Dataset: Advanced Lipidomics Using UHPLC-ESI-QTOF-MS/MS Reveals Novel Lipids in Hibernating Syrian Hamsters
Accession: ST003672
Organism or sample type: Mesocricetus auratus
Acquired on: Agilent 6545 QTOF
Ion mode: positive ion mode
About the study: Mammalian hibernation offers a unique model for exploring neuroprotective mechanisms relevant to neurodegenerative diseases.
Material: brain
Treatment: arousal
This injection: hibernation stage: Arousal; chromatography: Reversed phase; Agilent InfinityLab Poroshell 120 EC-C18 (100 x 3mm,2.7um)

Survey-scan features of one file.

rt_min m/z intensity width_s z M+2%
11.42 634.541 3.5e4 7 1 10
11.44 762.603 2.4e6 6 1 10
11.44 820.656 8.3e5 6 1 11
11.44 784.584 1.9e5 6 1 9
11.44 800.557 1.4e4 6 1 18
11.44 866.586 1.2e4 6 1 18
11.45 838.633 9.1e4 6 1 12
11.45 785.653 4.8e4 6 1 12
11.45 896.685 2.9e4 6 1 16
11.45 860.614 7.5e3 7 1 90
11.45 667.645 6.9e3 6 - -
11.49 824.661 3.6e4 6 1 16
11.49 806.649 2.4e4 7 - -
11.49 882.714 1.7e4 6 1 17
11.50 778.618 1.1e5 5 1 -
11.50 756.635 7.1e4 5 1 11
11.50 814.688 7.1e4 4 1 12
11.50 660.556 3.4e4 5 1 9
11.50 665.512 1.1e4 6 1 12
11.50 738.624 1.0e4 5 1 16
11.50 770.570 1.0e4 5 1 -
11.50 794.592 7.3e3 5 1 -
11.52 1566.224 6.6e3 5 1 45
11.54 788.620 7.0e6 7 1 12
11.54 846.672 2.2e6 8 1 13
11.54 796.586 1.2e5 5 1 13
11.54 650.620 5.6e4 6 1 9
11.54 1576.226 5.4e4 5 1 44
11.54 804.630 4.4e4 11 1 -
11.54 782.650 3.3e4 5 1 16
11.54 840.704 2.9e4 6 1 -
11.54 828.692 1.2e4 4 1 -
11.55 810.600 5.9e5 7 1 9
11.55 826.573 3.0e4 8 1 18
11.55 818.583 2.7e4 8 1 -
11.55 892.602 2.5e4 8 1 15
11.55 811.101 2.5e4 6 - -
11.55 592.566 1.5e4 6 1 12
11.55 1598.206 1.2e4 5 1 50
11.55 895.576 1.1e4 9 1 15
11.55 574.555 7.9e3 6 1 -
11.57 568.335 9.0e3 8 1 -
11.59 814.634 5.2e5 6 1 11
11.59 811.669 3.9e4 5 - -
11.59 836.615 3.7e4 5 1 -
11.60 872.686 1.7e5 6 1 11
11.60 796.628 1.4e5 5 1 -
11.60 774.646 6.9e4 5 - -
11.60 844.606 1.9e4 15 1 -
11.62 746.571 2.2e5 5 1 9
11.62 775.645 6.9e4 5 1 10
11.62 768.552 4.3e4 5 1 -
11.62 739.569 3.1e4 5 1 -
11.62 832.698 2.3e4 5 1 -
11.62 734.613 1.7e4 5 1 14
11.62 790.535 1.5e4 5 1 -
11.64 822.644 1.2e5 5 1 -
11.64 800.661 5.4e4 5 - -
11.64 858.714 2.8e4 4 1 15
11.64 716.558 1.1e4 6 1 -
11.65 830.647 9.5e4 4 1 13
11.65 866.720 8.8e4 4 1 14
11.65 772.586 8.4e4 5 1 11
11.65 808.630 7.3e4 5 1 -
11.65 754.575 2.9e4 15 1 -
11.65 844.698 2.5e4 5 1 -
11.65 626.620 2.4e4 4 1 11
11.65 786.645 2.2e4 6 1 -
11.65 794.567 2.0e4 5 1 -
11.65 809.665 1.8e4 3 - -
11.65 778.574 1.7e4 5 1 -
11.65 568.566 8.4e3 4 1 -
11.65 776.557 7.6e3 16 1 -
11.65 816.549 7.4e3 5 1 -
11.67 834.645 2.4e5 5 1 13
11.67 870.715 7.4e4 4 1 -
11.67 812.663 7.2e4 4 1 -
11.67 794.651 4.8e4 5 1 -
11.67 768.635 1.7e4 5 1 19
11.67 850.617 1.2e4 5 1 24
11.67 742.577 9.5e3 6 1 16
11.67 409.321 6.9e3 15 - -
11.67 395.305 6.9e3 15 1 -
11.69 801.659 1.0e5 5 1 11
11.69 765.585 6.2e4 4 1 12
11.69 760.629 3.3e4 5 - -
11.70 761.652 6.7e4 5 1 10
11.70 783.639 1.3e4 5 - -
11.72 780.633 1.3e5 4 1 -
11.72 816.704 8.4e4 5 1 -
11.72 758.651 6.1e4 5 1 -
11.72 623.620 3.3e4 5 1 10
11.72 787.668 2.3e4 4 - -
11.72 848.660 2.3e4 4 1 -
11.72 827.674 1.3e4 5 1 -
11.72 826.676 1.3e4 5 - -
11.72 840.648 1.0e4 12 1 18
11.72 565.566 9.0e3 7 1 -
11.72 464.358 6.8e3 468 - -
11.74 638.619 4.3e4 5 1 -
11.74 806.648 3.7e4 5 1 -
11.74 842.719 2.6e4 4 1 -
11.74 784.664 2.0e4 4 1 -
11.74 805.678 9.3e3 5 - -
11.75 368.425 1.8e4 48 1 -
11.75 814.712 1.2e4 4 1 -
11.75 482.405 6.7e3 462 - -
11.77 776.621 1.8e4 5 1 -
11.77 799.668 1.5e4 4 - -
11.77 817.650 1.0e4 4 - -
11.79 780.592 2.7e5 5 1 13
11.79 548.504 1.5e5 5 1 6
11.79 802.573 7.6e4 5 1 14
11.79 526.520 7.1e4 5 1 7
11.79 807.598 5.5e4 5 1 12
11.79 818.649 5.0e4 4 1 -
11.79 824.555 2.7e4 5 1 17
11.79 796.666 1.8e4 3 - -
11.79 475.415 1.5e4 5 1 -
11.79 854.718 1.2e4 6 1 21
11.79 589.461 1.1e4 27 1 14
11.79 746.605 1.1e4 6 1 -
11.79 843.666 9.8e3 7 - -
11.79 839.646 9.3e3 8 - -
11.80 589.530 1.2e4 5 1 -
11.82 802.635 5.0e4 4 1 13
11.82 691.527 1.7e4 3 1 -
11.82 704.559 9.3e3 4 1 -
11.82 833.611 8.4e3 3 - -
11.84 752.557 7.5e4 4 1 -
11.84 686.572 5.5e4 5 1 11
11.84 772.621 4.0e4 6 1 -
11.84 836.658 2.1e4 4 1 -
11.84 774.539 1.9e4 4 1 -
11.84 830.678 1.3e4 5 1 -
11.84 727.597 1.3e4 4 1 19
11.84 844.669 7.9e3 7 1 -
11.85 730.576 3.9e5 5 1 8
11.85 798.638 4.7e4 4 1 -
11.85 644.561 1.0e4 7 1 -
11.85 856.690 1.0e4 4 1 -
11.87 826.679 1.3e6 4 1 14
11.87 884.732 1.0e6 4 1 15
11.87 808.669 9.5e5 4 1 -
11.87 848.661 9.4e5 6 1 -
11.87 800.662 4.3e5 4 1 -
11.87 756.592 4.2e5 5 1 9
11.87 782.652 3.3e5 4 1 -
11.87 858.716 3.1e5 4 1 13
11.87 822.644 3.0e5 6 1 11
11.87 1674.327 4.7e4 4 1 52
11.87 814.645 4.5e4 4 1 -
11.87 748.622 4.2e4 5 1 10
11.87 664.624 3.6e4 4 1 -
11.87 1648.311 3.4e4 4 1 54
11.87 646.613 3.2e4 4 1 11
11.87 864.632 2.9e4 5 1 -
11.87 638.608 1.0e4 4 - -
11.87 1556.242 9.8e3 4 1 -
11.87 838.619 9.3e3 4 1 -
11.87 670.577 8.6e3 4 1 -
11.87 1583.260 8.4e3 4 - -
11.89 774.638 1.8e5 5 1 10
11.89 778.572 4.6e4 7 1 -
11.89 866.658 1.5e4 4 - -
11.89 930.661 9.4e3 7 1 -
11.90 612.556 6.8e4 4 1 8
11.90 617.512 5.5e4 4 1 -
11.90 873.267 3.1e4 3 1 64
11.90 577.519 2.6e4 4 1 -
11.90 627.534 1.8e4 5 1 17
11.90 832.240 1.6e4 3 - -
11.90 532.439 1.5e4 34 - -
11.90 640.588 1.4e4 24 1 33
11.90 515.413 9.7e3 36 1 13
11.90 581.561 9.5e3 34 1 -
11.90 800.554 8.6e3 7 1 -
11.90 796.619 7.2e3 6 1 -
11.90 820.662 6.7e3 4 - -
11.92 662.573 4.8e5 4 1 8
11.92 652.636 3.9e5 4 1 7
11.92 667.528 1.3e5 4 1 9
11.92 594.582 9.1e4 4 1 10
11.92 576.571 5.1e4 4 1 -
11.92 782.606 3.0e4 4 1 12
11.92 645.546 2.7e4 4 - -
11.92 616.564 2.2e4 4 - -
11.92 683.501 1.6e4 4 1 -
11.92 703.598 1.5e4 4 1 -
11.92 341.305 1.3e4 4 - -
11.92 804.587 8.1e3 5 1 -
11.92 603.534 8.1e3 6 1 -
11.92 643.527 7.7e3 5 - -
11.94 810.684 1.1e6 4 1 13
11.94 832.666 9.7e5 4 1 13
11.94 868.737 9.1e5 5 1 14
11.94 792.672 1.6e5 4 1 12
11.94 784.665 6.2e4 4 1 14
11.94 678.651 5.8e4 6 1 -
11.94 806.649 5.5e4 4 1 -
